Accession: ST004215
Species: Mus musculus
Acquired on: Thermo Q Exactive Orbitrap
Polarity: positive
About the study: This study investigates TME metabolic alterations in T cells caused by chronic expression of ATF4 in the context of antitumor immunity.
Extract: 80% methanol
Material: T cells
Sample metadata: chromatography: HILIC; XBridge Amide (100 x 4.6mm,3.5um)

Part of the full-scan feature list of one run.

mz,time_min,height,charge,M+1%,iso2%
189.102,3.34,4.5e4,-,-,-
224.185,3.37,4.2e5,-,-,-
180.102,3.37,1.4e5,-,-,-
118.091,3.37,8.4e4,-,-,-
181.122,3.37,7.1e4,-,-,-
353.232,3.37,6.1e4,-,-,-
295.190,3.37,5.5e4,-,-,-
130.050,3.37,4.3e4,-,-,-
80.993,3.37,3.1e4,-,-,-
457.125,3.40,3.8e5,-,-,-
401.159,3.40,3.1e5,1,28,-
226.118,3.40,2.2e5,-,-,-
372.238,3.40,2.1e5,-,-,-
345.131,3.40,2.1e5,-,-,-
205.170,3.40,1.9e5,-,-,-
441.152,3.40,1.8e5,-,-,-
123.081,3.40,1.4e5,-,-,-
355.211,3.40,1.2e5,-,-,-
501.353,3.40,1.0e5,-,-,-
434.181,3.40,9.5e4,-,-,-
313.200,3.40,8.0e4,-,-,-
461.214,3.40,7.8e4,-,-,-
387.237,3.40,7.6e4,-,-,-
239.164,3.40,7.4e4,-,-,-
290.159,3.40,6.8e4,-,-,-
329.136,3.40,6.8e4,-,-,-
405.247,3.40,6.7e4,-,-,-
215.128,3.40,6.2e4,-,-,-
331.210,3.40,6.0e4,-,-,-
157.086,3.40,5.3e4,-,-,-
141.091,3.40,5.2e4,-,-,-
132.112,3.40,5.1e4,-,-,-
365.253,3.40,5.1e4,-,-,-
114.055,3.40,5.0e4,-,-,-
389.252,3.40,4.9e4,-,-,-
123.092,3.40,4.6e4,-,-,-
212.118,3.40,4.1e4,-,-,-
172.097,3.40,3.9e4,-,-,-
196.133,3.40,3.6e4,-,-,-
195.138,3.40,3.4e4,-,-,-
271.105,3.43,5.0e5,-,-,-
215.139,3.43,4.6e5,-,-,-
239.198,3.43,2.9e5,-,-,-
250.176,3.43,1.9e5,-,-,-
324.201,3.43,1.9e5,-,-,-
247.165,3.43,1.8e5,-,-,-
336.201,3.43,1.6e5,-,-,-
329.195,3.43,9.6e4,-,-,-
313.237,3.43,7.6e4,-,-,-
142.086,3.43,7.1e4,-,-,-
357.130,3.43,6.8e4,-,-,-
415.173,3.43,6.0e4,-,-,-
117.074,3.43,5.4e4,-,-,-
463.290,3.43,5.3e4,-,-,-
218.139,3.43,5.3e4,-,-,-
295.226,3.43,4.9e4,-,-,-
401.253,3.43,4.2e4,-,-,-
137.065,3.43,4.0e4,-,-,-
158.081,3.43,3.3e4,-,-,-
122.096,3.46,4.2e5,-,-,-
330.263,3.46,2.9e5,1,24,-
449.148,3.46,2.0e5,-,-,-
244.191,3.46,1.7e5,-,-,-
351.193,3.46,1.2e5,-,-,-
273.168,3.46,1.2e5,-,-,-
744.551,3.46,1.0e5,-,-,-
123.117,3.46,7.8e4,-,-,-
211.133,3.46,7.6e4,-,-,-
169.134,3.46,5.9e4,-,-,-
394.244,3.46,5.7e4,-,-,-
161.107,3.46,5.6e4,-,-,-
219.113,3.48,4.2e5,-,-,-
251.185,3.48,3.4e5,-,-,-
187.144,3.48,1.9e5,-,-,-
218.175,3.48,1.4e5,-,-,-
246.170,3.48,1.3e5,-,-,-
289.141,3.48,1.2e5,-,-,-
186.112,3.48,9.2e4,-,-,-
267.099,3.48,8.4e4,-,-,-
229.143,3.48,7.0e4,-,-,-
382.243,3.48,6.3e4,-,-,-
276.180,3.48,5.9e4,-,-,-
183.102,3.48,5.6e4,-,-,-
469.327,3.48,5.3e4,-,-,-
132.120,3.48,4.6e4,-,-,-
124.059,3.48,3.7e4,-,-,-
119.083,3.48,3.6e4,-,-,-
132.098,3.51,4.3e5,-,-,-
283.117,3.51,2.6e5,-,-,-
164.074,3.51,1.5e5,-,-,-
458.129,3.51,1.1e5,-,-,-
868.551,3.51,1.1e5,1,49,-
172.133,3.51,1.0e5,-,-,-
297.242,3.51,9.7e4,-,-,-
146.019,3.51,7.5e4,-,-,-
264.159,3.51,7.1e4,-,-,-
132.110,3.51,6.7e4,-,-,-
202.144,3.51,6.5e4,-,-,-
540.387,3.51,6.0e4,-,-,-
271.202,3.51,5.7e4,-,-,-
690.505,3.51,5.4e4,-,-,-
155.107,3.51,5.3e4,-,-,-
123.084,3.51,4.9e4,-,-,-
220.133,3.51,4.8e4,-,-,-
146.129,3.51,3.5e4,-,-,-
434.780,3.54,2.6e5,2,64,-
288.289,3.54,2.2e5,-,-,-
104.992,3.54,1.1e5,-,-,-
230.175,3.54,1.1e5,-,-,-
132.113,3.54,5.5e4,-,-,-
122.064,3.54,3.9e4,-,-,-
202.108,3.54,3.8e4,-,-,-
468.191,3.57,4.6e5,1,19,-
474.233,3.57,4.1e5,-,-,-
451.164,3.57,1.9e5,-,-,-
692.520,3.57,1.5e5,1,40,-
664.490,3.57,1.1e5,-,-,-
202.969,3.57,7.2e4,-,-,-
187.126,3.57,6.7e4,-,-,-
233.128,3.57,4.3e4,-,-,-
114.091,3.57,3.9e4,-,-,-
237.170,3.60,2.2e5,-,-,-
302.232,3.60,2.0e5,-,-,-
858.598,3.60,1.9e5,-,-,-
818.604,3.60,1.6e5,-,-,-
131.129,3.60,1.3e5,-,-,-
860.613,3.60,1.3e5,-,-,-
323.162,3.60,8.5e4,-,-,-
315.253,3.60,8.2e4,-,-,-
138.938,3.60,8.1e4,-,-,-
648.628,3.60,5.7e4,-,-,-
566.586,3.60,5.5e4,-,-,-
96.044,3.60,4.5e4,-,-,-
240.134,3.60,3.4e4,-,-,-
792.588,3.62,5.5e5,1,54,-
804.552,3.62,2.9e5,-,-,-
766.572,3.62,2.7e5,1,42,-
820.619,3.62,2.1e5,-,-,-
372.347,3.62,1.6e5,-,-,-
810.677,3.62,1.5e5,1,51,-
332.279,3.62,9.9e4,-,-,-
784.660,3.62,9.5e4,-,-,-
170.118,3.62,7.8e4,-,-,-
156.102,3.62,6.7e4,-,-,-
790.571,3.62,6.6e4,-,-,-
526.372,3.62,6.4e4,-,-,-
234.917,3.62,5.1e4,-,-,-
176.092,3.62,4.2e4,-,-,-
196.097,3.65,3.9e5,-,-,-
132.097,3.65,3.8e5,-,-,-
198.053,3.65,2.3e5,-,-,-
389.255,3.65,2.2e5,-,-,-
84.507,3.65,1.8e5,-,-,-
822.634,3.65,1.6e5,-,-,-
193.144,3.65,1.3e5,-,-,-
150.076,3.65,9.8e4,-,-,-
185.092,3.65,9.6e4,-,-,-
216.159,3.65,7.8e4,-,-,-
163.133,3.65,7.7e4,-,-,-
289.187,3.65,6.0e4,-,-,-
87.398,3.68,5.3e5,-,-,-
87.511,3.68,4.9e5,-,-,-
824.556,3.68,3.6e5,-,-,-
221.150,3.68,3.2e5,-,-,-
776.556,3.68,3.1e5,1,63,-
87.509,3.68,2.6e5,-,-,-
755.538,3.68,2.3e5,-,-,-
742.574,3.68,2.0e5,-,-,-
824.651,3.68,1.5e5,-,-,-
798.597,3.68,1.3e5,-,-,-
200.103,3.68,1.2e5,-,-,-
771.570,3.68,9.9e4,-,-,-
866.661,3.68,7.4e4,-,-,-
82.955,3.71,4.7e5,-,-,-
84.283,3.71,4.4e5,-,-,-
770.508,3.71,4.0e5,-,-,-
732.581,3.71,4.0e5,-,-,-
800.614,3.71,3.6e5,1,45,-
84.396,3.71,3.6e5,-,-,-
754.534,3.71,2.8e5,-,-,-
778.573,3.71,2.7e5,1,52,-
764.520,3.71,2.4e5,-,-,-
716.557,3.71,2.2e5,1,61,-
82.954,3.71,2.2e5,-,-,-
384.383,3.71,1.9e5,-,-,-
83.067,3.71,1.8e5,-,-,-
79.841,3.71,1.8e5,-,-,-
84.395,3.71,1.7e5,-,-,-
190.144,3.71,1.6e5,-,-,-
87.734,3.71,1.4e5,-,-,-
826.566,3.71,1.3e5,-,-,-
83.065,3.71,1.0e5,-,-,-
207.088,3.71,9.6e4,-,-,-
65.813,3.71,8.7e4,-,-,-
106.050,3.71,6.0e4,-,-,-
760.610,3.74,5.5e5,-,-,-
156.138,3.74,4.9e5,-,-,-
272.186,3.74,4.1e5,-,-,-
81.618,3.74,3.7e5,-,-,-
87.623,3.74,3.4e5,-,-,-
